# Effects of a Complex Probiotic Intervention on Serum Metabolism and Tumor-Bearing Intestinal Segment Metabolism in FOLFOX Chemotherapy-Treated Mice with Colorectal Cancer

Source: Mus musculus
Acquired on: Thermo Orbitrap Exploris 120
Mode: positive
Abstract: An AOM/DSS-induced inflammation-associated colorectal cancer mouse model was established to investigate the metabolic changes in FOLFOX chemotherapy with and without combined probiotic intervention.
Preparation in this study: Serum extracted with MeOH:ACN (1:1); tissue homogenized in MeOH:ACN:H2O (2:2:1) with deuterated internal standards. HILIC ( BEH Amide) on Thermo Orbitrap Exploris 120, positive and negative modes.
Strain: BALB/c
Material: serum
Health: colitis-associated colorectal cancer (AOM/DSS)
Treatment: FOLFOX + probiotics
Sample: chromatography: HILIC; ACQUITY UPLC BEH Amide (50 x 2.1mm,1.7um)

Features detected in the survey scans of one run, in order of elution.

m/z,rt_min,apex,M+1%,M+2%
359.125,4.56,2.7e5,16,-
281.049,4.56,2.4e5,-,-
842.850,4.56,2.4e5,89,-
156.070,4.56,1.8e5,-,-
375.099,4.56,1.7e5,-,-
205.118,4.56,1.5e5,-,-
291.155,4.56,1.4e5,-,-
307.150,4.56,1.4e5,-,-
850.837,4.56,1.2e5,54,-
430.162,4.56,1.1e5,-,-
386.124,4.56,1.1e5,-,-
789.324,4.56,9.9e4,78,-
402.098,4.56,9.8e4,-,-
853.841,4.56,8.4e4,-,-
219.134,4.56,8.0e4,-,-
223.045,4.56,7.1e4,-,-
446.136,4.56,6.8e4,-,-
297.023,4.56,6.6e4,-,-
862.331,4.56,5.7e4,-,-
263.161,4.56,5.7e4,-,-
289.072,4.56,5.6e4,-,-
263.038,4.56,5.2e4,-,-
280.092,4.56,4.9e4,-,-
884.398,4.58,1.9e5,-,-
798.341,4.58,9.5e4,87,-
816.360,4.58,9.2e4,-,-
288.088,4.58,7.5e4,-,-
252.157,4.58,4.9e4,-,-
178.059,4.59,1.1e5,-,-
971.708,4.59,9.6e4,-,-
1094.039,4.59,7.2e4,-,-
818.838,4.59,6.9e4,-,-
1095.790,4.59,6.4e4,-,-
917.897,4.59,6.0e4,-,-
898.920,4.60,2.8e6,88,-
599.615,4.60,7.7e5,81,-
606.943,4.60,7.6e5,96,-
909.911,4.60,2.3e5,86,-
318.203,4.60,1.9e5,-,-
573.260,4.60,1.5e5,69,-
1093.417,4.60,1.4e5,-,-
266.173,4.60,9.7e4,-,-
937.150,4.60,8.6e4,-,-
1095.415,4.60,7.6e4,-,-
859.386,4.60,7.0e4,76,-
971.153,4.60,5.4e4,-,-
848.396,4.61,6.6e5,84,-
806.338,4.61,2.8e5,82,-
814.852,4.61,2.1e5,63,-
293.171,4.61,1.8e5,-,-
1093.170,4.61,1.7e5,31,-
817.328,4.61,1.6e5,58,-
247.165,4.61,1.4e5,-,-
275.160,4.61,9.0e4,-,-
200.023,4.61,7.3e4,-,-
1095.540,4.61,6.6e4,-,-
184.073,4.63,2.9e6,5,-
304.162,4.63,1.2e6,12,-
262.051,4.63,3.5e5,-,-
982.988,4.63,1.3e5,-,-
982.739,4.63,1.1e5,-,-
206.055,4.63,9.2e4,-,-
1091.291,4.63,7.5e4,-,-
1095.667,4.63,7.0e4,117,-
433.204,4.63,6.9e4,-,-
597.926,4.63,6.5e4,-,-
290.171,4.63,5.6e4,-,-
316.979,4.63,5.2e4,-,-
884.890,4.64,2.4e5,108,-
1093.045,4.64,1.8e5,72,-
239.001,4.64,8.2e4,-,-
1093.915,4.64,6.8e4,76,-
896.383,4.64,6.0e4,-,-
1094.290,4.64,4.8e4,-,-
1093.791,4.65,8.8e4,-,-
1090.165,4.65,8.4e4,144,-
1095.915,4.65,5.4e4,-,-
294.174,4.65,5.3e4,-,-
1094.540,4.65,5.3e4,-,-
1098.289,4.65,4.9e4,-,-
969.707,4.65,4.9e4,-,-
973.264,4.65,4.7e4,-,-
1092.292,4.67,1.1e5,-,-
217.155,4.67,1.0e5,-,-
298.138,4.67,5.4e4,-,-
972.039,4.67,4.9e4,-,-
110.071,4.68,1.8e6,-,-
276.156,4.68,6.2e5,12,-
241.031,4.68,8.1e4,-,-
257.100,4.68,5.0e4,-,-
221.150,4.69,7.2e5,9,-
1092.042,4.69,8.8e4,171,-
1092.167,4.69,8.8e4,-,-
1090.289,4.69,7.4e4,-,-
1091.915,4.69,6.2e4,207,-
1095.039,4.69,6.0e4,90,-
1094.790,4.69,6.0e4,96,-
1095.165,4.69,5.0e4,-,-
449.078,4.69,4.5e4,-,-
1092.795,4.70,2.0e5,-,-
427.095,4.70,1.9e5,16,-
203.140,4.70,1.1e5,-,-
198.135,4.70,7.5e4,-,-
370.074,4.70,6.6e4,-,-
1094.917,4.70,4.5e4,-,-
399.145,4.72,1.2e5,-,-
171.090,4.72,6.1e4,-,-
375.224,4.73,4.2e5,-,-
289.140,4.73,2.4e5,15,-
1093.666,4.73,8.0e4,-,-
1038.647,4.73,6.2e4,-,-
110.071,4.74,2.0e6,6,-
124.087,4.74,2.8e5,-,-
95.060,4.74,1.2e5,-,-
613.159,4.74,1.2e5,27,-
204.147,4.74,1.1e5,-,-
642.326,4.74,1.0e5,126,-
874.438,4.74,6.1e4,-,-
234.054,4.74,4.6e4,-,-
231.170,4.74,4.5e4,-,-
242.642,4.76,2.1e6,25,-
484.277,4.76,3.4e5,-,-
157.074,4.76,3.0e5,-,-
1093.293,4.76,1.5e5,-,-
1090.918,4.76,1.0e5,-,-
971.487,4.76,1.0e5,-,-
70.065,4.77,4.9e5,-,-
232.165,4.77,7.7e4,-,-
82.053,4.77,6.7e4,-,-
284.171,4.77,5.1e4,-,-
159.113,4.77,5.1e4,-,-
974.039,4.77,4.5e4,-,-
172.108,4.78,7.3e4,-,-
874.538,4.78,7.3e4,-,-
971.264,4.78,5.9e4,-,-
923.576,4.78,5.4e4,-,-
205.155,4.81,7.4e5,9,-
1090.792,4.81,1.3e5,-,-
1090.542,4.81,1.0e5,-,-
218.150,4.82,2.4e5,-,-
279.686,4.82,6.0e4,-,-
156.090,4.82,5.8e4,-,-
973.927,4.82,4.9e4,-,-
106.086,4.83,1.6e5,-,-
1039.021,4.83,7.6e4,-,-
160.108,4.83,5.7e4,-,-
115.087,4.85,2.2e6,6,-
152.071,4.85,1.6e5,-,-
216.134,4.85,8.0e4,-,-
133.090,4.85,6.8e4,-,-
134.094,4.85,6.8e4,-,-
1039.147,4.85,6.1e4,-,-
188.139,4.86,5.8e5,7,13
1091.043,4.86,1.1e5,-,-
971.819,4.86,7.6e4,-,-
156.113,4.86,5.1e4,-,-
189.135,4.87,9.4e5,8,-
174.124,4.87,4.6e5,-,-
156.069,4.87,1.8e5,-,-
272.018,4.87,1.1e5,-,-
876.240,4.87,9.5e4,-,-
1090.418,4.87,8.6e4,-,-
1091.167,4.87,8.5e4,-,-
197.101,4.87,6.4e4,-,-
220.926,4.87,5.3e4,-,-
236.998,4.87,4.5e4,-,-
175.111,4.88,3.5e5,-,-
156.087,4.88,1.6e5,-,-
1038.897,4.88,8.2e4,-,-
133.091,4.88,6.1e4,-,-
70.065,4.90,7.4e5,6,-
240.111,4.90,1.9e5,-,-
191.139,4.91,1.9e6,10,-
260.197,4.91,2.6e5,-,-
521.272,4.91,2.3e5,-,-
158.092,4.91,2.3e5,-,-
130.097,4.91,2.0e5,-,-
876.139,4.91,1.0e5,-,-
521.773,4.91,6.7e4,-,-
133.103,4.91,6.3e4,-,-
1094.793,4.91,4.6e4,-,-
176.116,4.92,5.6e5,4,-
319.161,4.92,3.2e5,-,-
521.021,4.92,2.1e5,59,-
876.340,4.92,9.2e4,-,-
874.437,4.92,6.0e4,-,-
874.338,4.92,5.9e4,88,-
260.172,4.92,4.9e4,-,-
969.599,4.92,4.8e4,-,-
973.376,4.92,4.5e4,-,-
1092.670,4.94,2.2e5,-,-
971.598,4.94,1.6e5,-,-
1038.772,4.94,9.7e4,-,-
116.076,4.94,4.5e4,-,-
130.086,4.95,2.4e6,-,-
83.060,4.95,1.1e6,-,-
175.129,4.95,3.2e5,-,-
297.145,4.95,1.4e5,-,-
175.106,4.95,1.4e5,-,-
191.077,4.95,1.2e5,-,-
